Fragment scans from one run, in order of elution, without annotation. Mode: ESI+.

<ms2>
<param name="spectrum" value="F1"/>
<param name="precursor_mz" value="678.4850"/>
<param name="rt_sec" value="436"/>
<mz_array>678.4844 365.1342 337.1026 366.1373 675.5244 338.1055 367.1402 361.1991 674.5270 435.3098 657.4911 676.5244 437.3550 228.1427 383.7390 151.0801 658.4949 659.5063 111.0709 371.2395 177.1183 478.8259</mz_array>
<intensity_array>100 60 33 16 8 7 5 3 3 3 3 3 3 3 3 2 2 2 2 2 2 2</intensity_array>
</ms2>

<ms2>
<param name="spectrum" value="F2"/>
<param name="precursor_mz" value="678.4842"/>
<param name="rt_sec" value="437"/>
<mz_array>365.1338 337.1028 366.1365 678.4830 338.1035 367.1411 175.1268 471.3463 495.3367 375.2571 675.4590 165.0723 483.2911 175.1058 178.1178 174.1180 657.5058 674.4886 284.2626 383.2990 367.2472 509.4089</mz_array>
<intensity_array>100 66 30 27 15 7 4 4 4 3 3 3 3 3 3 3 3 3 3 3 3 3</intensity_array>
</ms2>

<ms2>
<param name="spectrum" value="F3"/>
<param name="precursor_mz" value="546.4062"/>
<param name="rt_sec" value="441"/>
<mz_array>546.4028 543.4495 337.0983 135.1138 338.1010 209.1042 148.0482 204.0124 407.1577 355.2441 408.2376 446.2448 501.0302 199.1489 225.1109 109.0623 480.3455 511.4034 159.0790 247.0911 307.1837 356.2851</mz_array>
<intensity_array>100 22 18 13 13 11 11 11 11 10 10 10 10 9 9 9 9 9 9 9 9 9</intensity_array>
</ms2>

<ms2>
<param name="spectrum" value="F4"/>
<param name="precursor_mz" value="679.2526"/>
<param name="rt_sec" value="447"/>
<mz_array>365.1348 337.1009 366.1352 338.1081 228.1279 676.5009 125.0914 677.4285 367.1329 168.1107 339.1083 368.1472 144.0264 121.0956 183.1224 276.2133 313.8542 335.2084 371.2589 141.0925 239.1032 250.2294</mz_array>
<intensity_array>100 63 27 13 6 5 5 5 5 5 5 5 4 4 4 4 4 4 4 4 4 3</intensity_array>
</ms2>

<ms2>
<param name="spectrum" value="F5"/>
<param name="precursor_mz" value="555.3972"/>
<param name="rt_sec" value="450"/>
<mz_array>555.3947 309.2773 547.3858 546.8881 211.1303 547.8863 549.3533 310.2811 537.4066 550.3603 462.2156 537.3218 519.3787 553.3715 373.0961 381.2144 127.0725 282.2798 384.2263 549.8588 306.2298 417.2489</mz_array>
<intensity_array>100 79 47 39 35 30 23 21 19 18 17 16 15 15 13 13 13 13 13 13 12 12</intensity_array>
</ms2>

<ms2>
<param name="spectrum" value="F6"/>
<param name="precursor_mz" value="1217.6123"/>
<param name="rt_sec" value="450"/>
<mz_array>1217.6069 201.1118 547.2507 177.0916 1213.6422 1215.5823 603.3064 799.3734 841.4086 105.0361 383.2059 274.1783 599.2711 501.4087 195.1154 495.2548 1213.5402 255.1635 298.1701 309.2187 630.4202 800.3526</mz_array>
<intensity_array>100 11 10 10 10 10 9 9 8 8 8 7 7 7 7 7 7 6 6 6 6 6</intensity_array>
</ms2>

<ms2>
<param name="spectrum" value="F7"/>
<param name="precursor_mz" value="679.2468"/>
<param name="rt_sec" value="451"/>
<mz_array>365.1337 337.1034 366.1371 338.1037 367.1445 270.7097 284.2607 340.1111 387.2329 675.9356 259.1128 220.8065 107.0812 113.1317 222.1053 249.1832 545.2990 677.4162 108.0804 227.1260 261.1683 204.0863</mz_array>
<intensity_array>100 51 30 13 7 5 5 5 5 4 4 4 3 3 3 3 3 3 3 3 3 3</intensity_array>
</ms2>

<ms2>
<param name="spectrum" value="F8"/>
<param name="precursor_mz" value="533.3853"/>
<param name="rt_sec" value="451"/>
<mz_array>533.3820 309.2769 525.3689 524.8678 531.3480 133.0811 310.2838 527.3459 527.8429 530.3679 513.3911 145.1046 141.1170 513.7308 530.3969 113.0979 136.1188 176.1440 275.1604 215.1795 243.1475 515.3539</mz_array>
<intensity_array>100 95 42 30 23 13 13 13 13 12 9 9 8 8 8 8 8 8 8 8 8 8</intensity_array>
</ms2>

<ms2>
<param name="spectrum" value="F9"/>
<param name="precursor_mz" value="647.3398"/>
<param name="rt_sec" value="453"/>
<mz_array>647.3395 337.1010 527.3843 528.3932 142.9346 338.1094 365.1400 645.3766 483.3789 644.4734 645.4319 239.0853 91.0586 177.1137 644.9698 159.1142 263.2361 337.9879 426.4941 266.0911 296.2303 97.1014</mz_array>
<intensity_array>100 38 26 14 11 9 9 9 8 8 8 7 7 7 7 6 6 6 6 6 6 6</intensity_array>
</ms2>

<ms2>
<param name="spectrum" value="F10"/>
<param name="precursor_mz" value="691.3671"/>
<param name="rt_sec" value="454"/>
<mz_array>691.3648 571.4164 611.3982 142.9381 365.1419 177.1085 239.0826 337.0999 366.1244 265.0957 195.0638 91.0529 209.1187 689.4814 195.1127 202.1144 572.4146 573.4302 296.1995 612.4841 681.9918 266.1041</mz_array>
<intensity_array>100 23 8 8 7 7 7 6 6 6 5 5 5 5 5 5 5 5 4 4 4 4</intensity_array>
</ms2>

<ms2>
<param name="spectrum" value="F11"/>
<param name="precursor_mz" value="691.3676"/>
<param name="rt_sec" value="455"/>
<mz_array>691.3666 571.4186 689.4897 680.9736 337.1005 590.4292 572.4205 415.2412 688.4398 425.3713 283.1107 381.1075 521.3519 188.0354 365.1310 681.4799 688.4797 243.1196 416.2263 137.1343 206.1080 611.4149</mz_array>
<intensity_array>100 18 8 7 6 6 5 5 5 4 4 4 4 4 4 4 4 4 4 3 3 3</intensity_array>
</ms2>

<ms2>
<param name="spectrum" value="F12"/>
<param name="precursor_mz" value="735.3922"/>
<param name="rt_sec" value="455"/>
<mz_array>735.3962 615.4447 634.4587 265.0964 633.4374 287.1441 635.4609 636.4664 733.4905 283.1152 616.4503 219.1817 391.2758 443.8042 138.0625 400.2672 408.3664 489.3156 149.1268 277.8647 655.4927 685.4684</mz_array>
<intensity_array>100 41 12 9 9 8 8 7 7 7 7 7 6 6 6 6 6 6 6 6 6 6</intensity_array>
</ms2>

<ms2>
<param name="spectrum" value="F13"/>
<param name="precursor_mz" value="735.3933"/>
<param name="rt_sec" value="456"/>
<mz_array>735.3911 615.4421 365.1345 617.4413 634.4535 211.1679 395.2379 635.4536 447.7922 105.0695 283.1156 378.2213 733.4799 631.4343 733.4435 143.1094 235.1296 527.3843 124.0827 396.2956 325.2051 355.2017</mz_array>
<intensity_array>100 60 26 18 18 16 16 14 14 12 12 12 12 11 11 11 11 11 11 11 10 10</intensity_array>
</ms2>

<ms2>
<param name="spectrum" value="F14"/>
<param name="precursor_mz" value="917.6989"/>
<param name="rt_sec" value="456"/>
<mz_array>677.9750 789.9919 917.6956 433.9354 565.9638 321.9286 250.9136 247.9315 413.9344 453.9439 236.9553 341.9344 238.9603 229.9181 431.9542 309.2800 543.9526 328.9613 411.9372 438.3570 808.0016 658.9634</mz_array>
<intensity_array>100 92 76 30 27 25 24 24 22 21 17 17 15 15 15 14 14 13 13 13 12 12</intensity_array>
</ms2>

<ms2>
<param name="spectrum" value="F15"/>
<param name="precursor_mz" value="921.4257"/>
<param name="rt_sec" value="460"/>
<mz_array>921.4247 677.9738 789.9916 565.9631 177.0885 321.9279 105.0331 247.9306 433.9406 453.9503 657.9689 229.9191 250.9121 545.2397 790.9952 339.9380 599.2885 431.9496 678.9783 543.9585 299.9243 675.9808</mz_array>
<intensity_array>100 32 31 14 14 12 10 10 9 9 8 8 8 7 7 7 7 7 7 6 6 6</intensity_array>
</ms2>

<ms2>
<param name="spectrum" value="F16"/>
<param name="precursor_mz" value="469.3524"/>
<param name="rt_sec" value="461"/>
<mz_array>469.3515 239.2392 449.3854 157.0848 213.1080 450.3905 111.0794 358.0929 317.1387 455.3506 195.0573 348.3074 133.0880 175.0975 182.0694 141.1138 240.1529 270.1967 381.6821 111.1192 178.1154 316.6715</mz_array>
<intensity_array>100 5 5 4 4 4 3 3 3 3 2 2 2 2 2 2 2 2 2 2 2 2</intensity_array>
</ms2>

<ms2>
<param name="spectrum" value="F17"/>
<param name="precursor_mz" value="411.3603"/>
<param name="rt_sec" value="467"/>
<mz_array>411.3597 105.0308 251.0512 177.0916 157.1018 159.1180 109.1006 373.3495 161.1015 174.1338 273.1823 145.1021 227.1979 313.2741 409.3380 105.0674 115.0536 134.0667 158.1101 409.3070 91.0518 271.0955</mz_array>
<intensity_array>100 11 11 11 10 10 6 6 6 6 6 5 5 5 5 5 5 5 5 5 5 5</intensity_array>
</ms2>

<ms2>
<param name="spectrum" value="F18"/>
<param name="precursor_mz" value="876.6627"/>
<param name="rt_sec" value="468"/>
<mz_array>876.6596 859.6367 873.6018 133.0818 547.3622 861.6313 118.0822 279.2316 635.3861 796.4986 222.1450 261.2293 269.1548 425.2794 497.2635 507.2978 860.6365 868.5496 223.1495 360.3420 479.3221 146.1073</mz_array>
<intensity_array>100 5 5 4 3 3 3 2 2 2 2 2 2 2 2 2 2 2 2 2 2 2</intensity_array>
</ms2>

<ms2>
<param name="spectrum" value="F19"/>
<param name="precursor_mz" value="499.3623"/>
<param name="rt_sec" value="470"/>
<mz_array>483.3667 227.1264 313.2720 245.1361 484.3705 228.1287 481.3471 314.2757 107.0846 189.1098 482.3564 246.1431 243.1257 485.3751 95.0832 171.0991 497.3382 123.0782 241.1187 172.1091 96.0873 118.0736</mz_array>
<intensity_array>100 54 41 36 29 15 12 11 7 7 6 5 5 4 4 4 4 3 3 3 3 3</intensity_array>
</ms2>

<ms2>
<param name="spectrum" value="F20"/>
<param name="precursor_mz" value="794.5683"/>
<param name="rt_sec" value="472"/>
<mz_array>794.5645 791.5908 790.6152 125.0568 511.3497 792.5435 760.4777 145.0686 365.1295 790.6794 293.2164 419.2454 440.3346 791.5164 93.0730 123.1190 153.8099 185.0785 369.1397 141.1137 178.1233 320.2262</mz_array>
<intensity_array>100 12 7 7 7 6 6 5 5 5 5 5 5 5 5 5 5 5 5 5 5 5</intensity_array>
</ms2>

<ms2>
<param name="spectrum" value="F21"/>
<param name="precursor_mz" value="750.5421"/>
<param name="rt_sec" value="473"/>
<mz_array>750.5395 746.5872 421.3566 747.5928 747.5128 173.1514 748.5947 743.0670 309.2712 747.4514 289.1556 169.1046 295.2046 301.2145 337.1030 387.2761 389.2701 117.0904 476.2574 543.3865 738.1487 133.0260</mz_array>
<intensity_array>100 17 8 8 6 6 6 6 5 5 5 4 4 4 4 4 4 4 4 4 4 4</intensity_array>
</ms2>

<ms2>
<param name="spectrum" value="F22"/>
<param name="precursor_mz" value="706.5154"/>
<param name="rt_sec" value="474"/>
<mz_array>706.5178 365.1341 366.1372 702.5588 703.5640 133.0856 367.1358 703.4669 322.2073 687.5350 156.9971 163.0809 279.1486 368.1433 497.4144 211.1389 285.2001 299.2112 223.1427 691.4216 703.8038 105.0695</mz_array>
<intensity_array>100 66 9 7 6 4 3 3 3 2 2 2 2 2 2 2 2 2 2 2 2 2</intensity_array>
</ms2>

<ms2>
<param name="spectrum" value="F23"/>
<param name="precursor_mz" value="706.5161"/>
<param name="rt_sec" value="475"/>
<mz_array>365.1338 706.5138 366.1367 367.1365 703.5611 543.4385 542.4395 432.2386 213.1079 431.2239 195.1043 407.3303 159.0788 456.3730 109.0976 227.1409 139.0664 247.1286 251.1328 328.2919 227.1110 367.2067</mz_array>
<intensity_array>100 45 23 8 7 6 5 5 4 4 4 4 3 3 3 3 3 3 3 3 3 3</intensity_array>
</ms2>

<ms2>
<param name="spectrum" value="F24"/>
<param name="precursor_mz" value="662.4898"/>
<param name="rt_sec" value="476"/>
<mz_array>662.4875 659.5428 658.5559 659.4320 365.1334 123.1145 408.2429 660.4373 136.1210 147.1159 641.5010 185.1186 220.0802 267.1694 617.4782 307.1871 355.2838 141.1165 163.0555 347.1884 119.0824 120.0782</mz_array>
<intensity_array>100 13 6 6 5 4 4 4 3 3 3 3 3 3 3 3 3 3 3 3 3 3</intensity_array>
</ms2>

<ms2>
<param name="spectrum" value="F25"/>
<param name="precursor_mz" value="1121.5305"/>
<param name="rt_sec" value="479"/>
<mz_array>1121.5267 177.0891 745.3373 746.3456 545.2357 599.2786 999.4949 1117.5819 800.3865 105.0348 378.1874 546.2366 1000.4941 255.1584 1116.5620 377.1949 1119.7277 178.0956 600.2774 155.0649 279.1550 369.1461</mz_array>
<intensity_array>100 24 12 9 9 9 8 7 7 6 6 6 6 5 5 5 5 5 5 4 4 4</intensity_array>
</ms2>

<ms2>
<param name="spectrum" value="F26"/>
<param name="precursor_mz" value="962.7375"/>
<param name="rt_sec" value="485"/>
<mz_array>962.7314 173.1521 115.1118 960.5817 231.1921 289.2357 960.7205 351.2652 309.1623 959.2405 267.1101 960.6249 149.0659 946.7130 189.1545 291.2109 517.3776 151.1094 166.0571 174.1520 184.9319 337.3006</mz_array>
<intensity_array>100 9 8 7 7 5 5 5 5 5 4 4 4 4 4 4 4 4 4 4 4 4</intensity_array>
</ms2>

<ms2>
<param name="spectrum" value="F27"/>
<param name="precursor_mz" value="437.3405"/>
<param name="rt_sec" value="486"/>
<mz_array>437.3399 145.1012 121.1036 170.1065 419.3727 135.0815 183.1196 133.0924 195.1175 420.3739 223.1506 389.3090 184.0867 165.0698 392.3530 419.3453 435.3189 281.2784 237.1702 402.3166 211.1501 137.1327</mz_array>
<intensity_array>100 5 3 3 3 3 3 3 3 3 2 2 2 2 2 2 2 2 2 2 2 2</intensity_array>
</ms2>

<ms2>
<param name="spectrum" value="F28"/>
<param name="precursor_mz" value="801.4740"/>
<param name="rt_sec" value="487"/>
<mz_array>459.3208 365.1350 460.3240 799.5815 801.4739 505.3650 125.0990 229.1619 123.0836 189.1601 323.2930 493.3387 686.9430 628.4545 243.9416 261.1649 276.1933 99.0763 161.1292 260.1667 282.2562 283.1555</mz_array>
<intensity_array>100 46 43 11 10 9 8 8 7 7 7 7 7 7 7 7 7 6 6 6 6 6</intensity_array>
</ms2>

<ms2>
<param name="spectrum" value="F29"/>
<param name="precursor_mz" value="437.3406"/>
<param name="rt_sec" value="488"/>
<mz_array>437.3420 149.0927 135.1115 239.1444 419.3726 175.1111 421.3437 173.1319 315.2610 177.1042 119.0818 287.2296 307.2986 95.0823 111.1191 158.1075 196.1231 273.2199 109.0622 135.0776 156.0916 187.1448</mz_array>
<intensity_array>100 55 42 39 38 36 36 33 29 28 27 27 27 26 24 24 24 24 23 23 23 23</intensity_array>
</ms2>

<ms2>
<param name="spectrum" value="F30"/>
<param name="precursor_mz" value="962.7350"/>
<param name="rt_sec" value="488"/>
<mz_array>962.7324 505.3430 115.1137 173.1543 289.2372 960.7065 163.1139 167.0939 141.1113 959.6169 960.6483 194.1279 249.1078 109.1204 317.2161 441.3914 459.2145 221.1197 420.2716 442.2722 613.4189 677.3937</mz_array>
<intensity_array>100 14 13 11 11 9 8 8 7 7 7 7 7 7 7 6 6 6 6 6 6 6</intensity_array>
</ms2>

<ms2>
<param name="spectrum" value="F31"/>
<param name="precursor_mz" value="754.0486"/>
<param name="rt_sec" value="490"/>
<mz_array>751.5726 752.0754 754.0496 365.1367 751.5120 115.1105 750.5042 117.0898 173.1489 752.4946 184.0768 737.4839 594.5327 372.3129 560.4938 738.5560 747.0442 174.1626 743.5867 95.0804 199.1433 750.0087</mz_array>
<intensity_array>100 74 60 40 23 22 14 13 13 11 10 10 10 10 9 9 9 8 8 8 8 8</intensity_array>
</ms2>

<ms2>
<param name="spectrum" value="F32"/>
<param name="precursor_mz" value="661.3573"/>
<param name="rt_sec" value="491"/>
<mz_array>661.3533 507.4066 508.4086 541.4043 659.4683 467.3644 239.0898 277.2170 589.4777 607.4897 147.1166 231.2069 313.2724 269.1730 229.1430 131.0861 309.2746 195.0605 468.3898 421.3452 542.3983 641.4897</mz_array>
<intensity_array>100 12 11 10 10 9 9 9 9 9 9 8 8 8 7 7 7 7 7 6 6 6</intensity_array>
</ms2>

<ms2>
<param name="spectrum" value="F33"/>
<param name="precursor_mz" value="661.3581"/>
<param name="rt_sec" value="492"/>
<mz_array>661.3550 541.4099 659.4841 507.4025 467.3702 542.4061 227.1268 109.1012 468.3669 177.1109 313.2741 439.3856 142.9371 365.1323 581.4362 229.1415 257.2374 115.1089 210.1171 305.1623 469.3773 157.0980</mz_array>
<intensity_array>100 28 23 13 12 12 11 11 10 9 8 8 8 8 8 7 7 7 7 7 7 6</intensity_array>
</ms2>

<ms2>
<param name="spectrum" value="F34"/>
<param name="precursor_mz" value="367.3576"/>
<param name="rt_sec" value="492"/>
<mz_array>365.1349 210.1864 348.3141 117.0732 281.1883 167.1375 255.2007 109.0663 141.1230 265.2480 177.1638 243.1022 268.1542 109.1037 365.1851 349.3374 111.1097 315.2035</mz_array>
<intensity_array>100 2 2 2 2 2 2 2 2 2 2 2 2 2 2 1 1 1</intensity_array>
</ms2>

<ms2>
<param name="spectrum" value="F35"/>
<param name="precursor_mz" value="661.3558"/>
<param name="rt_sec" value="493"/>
<mz_array>661.3550 541.4045 467.3746 142.9370 313.2688 119.0824 309.2783 582.3859 542.4144 283.1126 659.4401 337.0915 659.4782 285.2348 314.2697 317.2054 510.4054 213.1048 252.2681 320.3077 401.3254 658.4781</mz_array>
<intensity_array>100 23 10 7 6 6 6 5 5 5 5 4 4 4 4 4 4 4 4 4 4 4</intensity_array>
</ms2>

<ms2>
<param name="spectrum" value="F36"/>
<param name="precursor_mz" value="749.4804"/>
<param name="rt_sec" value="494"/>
<mz_array>749.4771 629.4615 269.7154 648.4710 173.1526 649.4717 747.4750 115.1111 746.6497 630.4636 747.6456 647.4495 231.1911 650.4760 309.2766 283.2613 365.1336 453.2563 743.0585 265.1026 340.9436 745.5533</mz_array>
<intensity_array>100 90 72 60 51 46 44 42 41 39 39 38 36 36 33 31 29 29 29 28 27 27</intensity_array>
</ms2>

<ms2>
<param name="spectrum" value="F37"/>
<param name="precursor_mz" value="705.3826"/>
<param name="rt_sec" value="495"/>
<mz_array>705.3835 365.1342 585.4291 366.1408 586.4349 703.5232 497.3753 703.4326 605.4608 309.2719 105.0321 366.6721 603.4367 121.0649 136.1209 321.2455 401.2140 483.3654 405.1902 620.9213 208.1134 299.2901</mz_array>
<intensity_array>100 74 21 18 15 9 9 6 6 6 5 5 5 4 4 4 4 4 4 4 4 4</intensity_array>
</ms2>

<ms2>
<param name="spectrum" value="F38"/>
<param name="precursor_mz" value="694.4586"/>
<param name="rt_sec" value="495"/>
<mz_array>694.4562 691.4507 227.1257 171.0976 691.4990 95.0823 655.4429 692.4477 361.2346 399.2255 211.0932 107.0884 119.0858 123.0505 426.3294 485.3781 656.4711 297.1671 379.3661 229.1267 233.1761 242.1779</mz_array>
<intensity_array>100 10 7 5 5 5 5 5 5 4 4 4 3 3 3 3 3 3 3 3 3 3</intensity_array>
</ms2>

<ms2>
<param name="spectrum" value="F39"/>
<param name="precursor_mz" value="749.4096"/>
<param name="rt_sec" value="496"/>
<mz_array>749.4072 629.4619 630.4623 298.7371 747.4511 173.1481 231.1930 747.5320 269.7193 115.1079 347.2723 175.1294 365.1283 233.1749 746.6345 290.2482 289.2382 124.0848 156.0759 747.6495 585.4215 107.0843</mz_array>
<intensity_array>100 22 21 14 11 9 7 7 6 6 6 6 6 5 5 5 5 4 4 4 4 4</intensity_array>
</ms2>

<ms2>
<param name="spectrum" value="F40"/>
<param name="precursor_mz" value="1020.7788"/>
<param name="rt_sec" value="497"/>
<mz_array>1020.7731 1016.6514 1018.7446 231.1947 365.2952 145.1044 479.3393 125.1012 212.1713 435.3047 97.0621 115.1138 173.1479 227.1378 433.1628 531.3037 1004.7546 104.0651 249.2019 251.1263 737.4512 135.1138</mz_array>
<intensity_array>100 8 8 7 6 6 6 5 5 5 5 5 5 5 5 5 5 5 5 5 5 5</intensity_array>
</ms2>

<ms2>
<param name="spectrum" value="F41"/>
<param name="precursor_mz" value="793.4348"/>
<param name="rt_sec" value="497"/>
<mz_array>793.4346 673.4818 365.1377 791.5726 790.6753 692.4997 309.2823 629.4892 155.0674 165.1234 366.1403 691.5067 786.3746 477.2590 674.4907 791.6979 705.3970 161.0611 233.1184 273.1684 318.1799 183.1034</mz_array>
<intensity_array>100 34 26 18 14 13 13 13 10 10 10 10 10 10 10 10 9 9 9 9 9 9</intensity_array>
</ms2>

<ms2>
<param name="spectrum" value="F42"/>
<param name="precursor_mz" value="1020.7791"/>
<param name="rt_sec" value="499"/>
<mz_array>1020.7759 173.1537 1003.7360 233.1701 289.2274 231.1932 1017.8102 1004.7410 1018.7130 1016.6706 115.1127 175.1663 365.2800 125.0523 153.0833 107.0863 193.1181 203.1018 232.1961 347.2575 495.2836 524.3473</mz_array>
<intensity_array>100 11 7 6 5 5 5 4 4 4 4 4 4 4 4 4 4 4 4 3 3 3</intensity_array>
</ms2>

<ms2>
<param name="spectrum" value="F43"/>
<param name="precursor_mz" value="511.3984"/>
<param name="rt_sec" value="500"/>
<mz_array>511.3965 508.3636 107.0864 115.1126 163.1113 179.1116 171.0976 342.3145 117.0883 125.0990 154.0589 498.7054 509.3712 189.1153 507.3559 121.0649 128.0650 141.0889 358.2504 494.3918 105.0348 149.0999</mz_array>
<intensity_array>100 20 16 8 8 8 6 6 6 6 6 6 6 6 6 5 5 5 5 5 5 5</intensity_array>
</ms2>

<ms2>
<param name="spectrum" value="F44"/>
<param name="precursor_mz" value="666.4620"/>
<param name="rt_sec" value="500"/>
<mz_array>666.4637 663.4817 407.3583 227.1259 664.5674 664.4745 107.0843 309.2767 101.0251 93.0691 224.0919 119.0846 600.4355 126.0939 267.1590 360.2891 493.3255 627.4559 97.0993 293.1652 321.1089 416.2625</mz_array>
<intensity_array>100 30 13 13 12 12 11 9 9 9 7 7 7 7 7 7 7 7 7 7 7 7</intensity_array>
</ms2>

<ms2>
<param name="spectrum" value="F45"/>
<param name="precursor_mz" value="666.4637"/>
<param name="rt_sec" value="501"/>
<mz_array>666.4587 663.4580 664.4826 151.1119 227.2003 365.1306 599.4228 411.2323 309.2817 463.3324 600.4429 621.3981 510.3805 249.1956 227.1264 117.0711 177.0951 201.1092 310.2822 650.5150 143.0997 643.4352</mz_array>
<intensity_array>100 40 37 37 37 35 34 25 25 25 24 24 22 21 20 19 19 19 19 19 18 18</intensity_array>
</ms2>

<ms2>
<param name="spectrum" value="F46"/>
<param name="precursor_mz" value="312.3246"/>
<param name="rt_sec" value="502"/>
<mz_array>312.3242 149.0583 105.0321 292.2287 107.0835 177.1241 127.0679 253.1847 203.1500 125.0960 147.1183 229.1468 159.1517 209.1904 102.0910 259.1670 275.1979 108.0865 155.1070 229.2281 277.2152 140.1140</mz_array>
<intensity_array>100 21 4 3 3 3 3 3 3 2 2 2 2 2 2 2 2 2 2 2 2 2</intensity_array>
</ms2>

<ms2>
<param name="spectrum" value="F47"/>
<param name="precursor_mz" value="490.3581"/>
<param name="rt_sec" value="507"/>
<mz_array>490.3570 233.1117 215.1764 117.0948 97.0661 137.0108 189.0918 116.0580 196.1359 131.0839 190.0827 209.1157 234.1163 251.1138 277.2782 369.2388 450.2900 470.3844 487.3725</mz_array>
<intensity_array>100 96 25 22 17 17 17 16 16 15 15 15 14 14 14 14 14 14 12</intensity_array>
</ms2>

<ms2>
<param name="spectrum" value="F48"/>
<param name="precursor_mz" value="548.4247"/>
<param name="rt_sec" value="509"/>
<mz_array>548.4236 539.9101 540.4146 173.1531 542.8986 295.2259 542.3869 115.1075 545.3598 546.3615 533.4519 143.0831 175.1353 214.1504 386.2982 540.9150 239.2445 327.2876 347.2835 103.0616 278.2145 414.8318</mz_array>
<intensity_array>100 85 56 35 28 28 21 15 15 15 14 13 13 13 12 12 11 10 10 10 9 9</intensity_array>
</ms2>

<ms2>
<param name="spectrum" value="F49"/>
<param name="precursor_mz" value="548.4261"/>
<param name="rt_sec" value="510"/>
<mz_array>539.9104 548.4250 540.4146 295.2262 173.1543 542.8920 269.7188 540.9113 542.3928 533.4570 115.1116 289.2403 231.1956 278.2218 327.7578 541.4169 179.1409 545.3778 277.2133 175.1254 539.4265 301.2195</mz_array>
<intensity_array>100 89 41 20 17 17 17 16 16 16 14 12 12 9 9 9 9 9 8 7 7 7</intensity_array>
</ms2>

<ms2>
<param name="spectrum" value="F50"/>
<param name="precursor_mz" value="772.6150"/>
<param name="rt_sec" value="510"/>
<mz_array>772.6111 431.3098 365.1344 293.2095 755.5818 223.1584 169.1182 769.5482 757.5934 495.3634 770.5858 203.1076 337.0965 737.5057 129.0885 207.1453 259.1608 109.0955 285.2873 310.1913 443.2973 758.5717</mz_array>
<intensity_array>100 22 19 18 17 15 14 12 11 11 11 10 10 10 10 10 10 10 10 10 10 10</intensity_array>
</ms2>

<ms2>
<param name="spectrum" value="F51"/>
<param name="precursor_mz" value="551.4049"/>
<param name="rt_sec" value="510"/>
<mz_array>551.4055 548.4227 295.2223 548.9293 539.9138 173.1530 542.3912 540.4153 549.4274 533.4536 214.1511 542.8900 549.3672 540.9129 272.1917 541.4195 277.2126 369.2596 109.0997 543.3928 175.1322 269.7205</mz_array>
<intensity_array>100 69 55 49 36 34 33 33 28 27 26 23 18 17 16 16 15 15 14 14 12 11</intensity_array>
</ms2>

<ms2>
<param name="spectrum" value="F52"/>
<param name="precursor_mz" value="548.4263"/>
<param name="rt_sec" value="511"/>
<mz_array>548.4250 539.9106 540.4113 173.1509 542.3931 295.2239 115.1108 540.9117 277.2099 542.8893 231.1929 299.2386 251.1825 298.7360 232.1997 269.7171 337.1091 405.3245 533.4526 272.6955 347.2715 272.1931</mz_array>
<intensity_array>100 88 64 34 31 23 19 15 12 12 10 10 10 10 10 8 8 8 8 8 8 7</intensity_array>
</ms2>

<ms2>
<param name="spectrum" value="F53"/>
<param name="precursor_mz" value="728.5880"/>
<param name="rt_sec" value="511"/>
<mz_array>728.5864 453.2420 711.5594 227.1252 454.2509 570.4688 725.5884 521.3782 709.4952 726.5071 483.3604 725.4907 249.1067 305.1347 337.1003 712.5609 125.0612 484.3646 135.1185 521.4332 221.1344 359.1956</mz_array>
<intensity_array>100 39 23 18 17 12 11 11 10 9 8 8 8 8 8 8 7 7 7 7 7 7</intensity_array>
</ms2>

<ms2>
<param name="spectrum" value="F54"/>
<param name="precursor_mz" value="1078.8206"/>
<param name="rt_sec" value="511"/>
<mz_array>1078.8163 91.0566 1076.7474 1061.8048 581.4557 675.5115 117.0896 173.1529 237.1457 289.0945 582.4533 912.6777 239.1984 483.3610 161.0964 261.2260 632.3782 189.1027 272.1573 348.2401 622.4235 633.4336</mz_array>
<intensity_array>100 7 7 7 6 6 6 6 6 6 6 6 5 5 5 5 5 5 5 5 5 5</intensity_array>
</ms2>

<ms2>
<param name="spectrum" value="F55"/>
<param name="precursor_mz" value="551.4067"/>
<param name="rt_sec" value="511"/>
<mz_array>551.4049 548.4262 539.9081 542.8934 548.9236 540.4143 542.3928 549.4250 540.9133 549.3756 295.2255 173.1538 118.0967 541.4052 241.1987 521.4046 277.2142 272.1990 543.3878 328.2630 233.1682 541.9103</mz_array>
<intensity_array>100 61 40 40 40 31 28 28 25 23 20 18 14 13 13 13 13 12 11 10 10 9</intensity_array>
</ms2>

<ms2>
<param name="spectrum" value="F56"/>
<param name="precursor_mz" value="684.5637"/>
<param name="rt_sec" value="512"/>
<mz_array>684.5607 667.5352 177.1128 133.0819 681.5606 415.2475 668.5427 653.4777 649.4579 682.5596 669.5326 341.3388 647.4962 682.4929 423.3666 211.2486 385.3644 339.1118 495.3632 523.4031 225.1526 665.5121</mz_array>
<intensity_array>100 23 11 10 9 8 8 7 7 6 6 6 6 6 6 5 5 5 5 5 5 5</intensity_array>
</ms2>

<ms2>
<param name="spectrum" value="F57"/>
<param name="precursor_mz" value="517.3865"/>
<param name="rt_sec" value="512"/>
<mz_array>517.3854 177.0898 515.3636 105.0312 235.1354 233.1183 377.1921 111.0415 378.1976 123.1167 227.1993 307.1487 425.2505 145.0972 193.1071 229.1317 380.2961 512.3882 117.0582 341.2997 361.1915 479.3262</mz_array>
<intensity_array>100 23 16 12 9 9 7 6 6 6 6 6 6 5 5 5 5 5 5 5 5 5</intensity_array>
</ms2>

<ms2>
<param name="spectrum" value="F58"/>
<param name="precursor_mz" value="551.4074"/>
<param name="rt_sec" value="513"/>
<mz_array>551.4041 548.9234 540.4138 542.8882 542.3887 549.4264 539.9149 548.4216 231.1920 173.1569 117.0853 540.9152 541.4205 174.1547 243.1743 171.1131 357.2989 548.8607 298.7401 292.2229 293.2264 503.3869</mz_array>
<intensity_array>100 62 49 44 35 32 31 30 21 18 16 16 14 13 12 12 12 12 11 11 10 10</intensity_array>
</ms2>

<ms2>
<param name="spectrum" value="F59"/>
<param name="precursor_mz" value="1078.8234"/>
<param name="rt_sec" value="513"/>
<mz_array>1078.8134 231.1913 173.1572 1076.7877 417.2405 241.1487 1075.7231 207.1137 1076.7349 360.1230 237.1150 421.3318 174.1520 257.1482 315.2256 354.2351 549.4244 624.3641 271.1513 343.1572 583.1971 729.4824</mz_array>
<intensity_array>100 17 12 11 9 8 8 8 8 8 7 7 7 7 7 7 7 7 7 7 7 7</intensity_array>
</ms2>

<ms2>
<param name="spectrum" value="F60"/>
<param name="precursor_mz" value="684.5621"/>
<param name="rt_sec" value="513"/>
<mz_array>684.5608 667.5309 668.5359 133.0849 681.5673 682.4972 401.2169 367.1450 667.4765 682.5659 497.3768 383.2002 177.1064 221.1395 227.1275 651.4850 107.0802 415.2570 253.1373 407.3600 245.1391 339.1107</mz_array>
<intensity_array>100 30 24 21 20 13 13 11 10 10 10 10 9 8 8 8 8 7 7 7 7 7</intensity_array>
</ms2>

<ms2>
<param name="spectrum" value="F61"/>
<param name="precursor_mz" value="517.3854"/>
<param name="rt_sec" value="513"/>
<mz_array>517.3834 515.3691 177.0903 233.1138 234.1197 125.0589 197.1199 231.1556 483.3610 142.0670 377.1879 497.8620 121.0649 143.0807 181.1314 241.1487 178.0886 398.1257 235.1293 261.1444 289.2127 328.2990</mz_array>
<intensity_array>100 40 23 13 11 10 10 9 9 9 9 9 9 9 9 8 8 8 7 7 7 7</intensity_array>
</ms2>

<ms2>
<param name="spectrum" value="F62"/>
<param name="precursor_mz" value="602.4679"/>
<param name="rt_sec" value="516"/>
<mz_array>602.4650 411.3694 588.5532 599.4313 230.9833 293.1890 366.1406 416.7899 407.2740 588.5195 600.4225 261.1032 306.1321 285.2536 125.1323 133.0970 186.1344 255.2325 257.1865 267.1200 314.2713 345.1970</mz_array>
<intensity_array>100 24 18 17 16 15 15 15 14 14 14 14 13 13 12 12 12 12 12 12 12 12</intensity_array>
</ms2>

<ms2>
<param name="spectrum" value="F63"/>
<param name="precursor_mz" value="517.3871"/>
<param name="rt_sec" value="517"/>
<mz_array>517.3845 177.0871 479.4030 515.3712 514.4057 377.1956 125.1323 178.0939 199.1282 453.1464 464.3840 161.1342 475.8374 105.0337 105.0653 235.1247 262.1490 332.1104 497.4160 176.1491 341.3008 466.3484</mz_array>
<intensity_array>100 17 15 10 9 8 7 7 7 7 7 7 7 7 7 7 7 7 7 6 6 6</intensity_array>
</ms2>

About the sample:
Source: Homo sapiens
Instrument: maXis
Material: skin swab
Study: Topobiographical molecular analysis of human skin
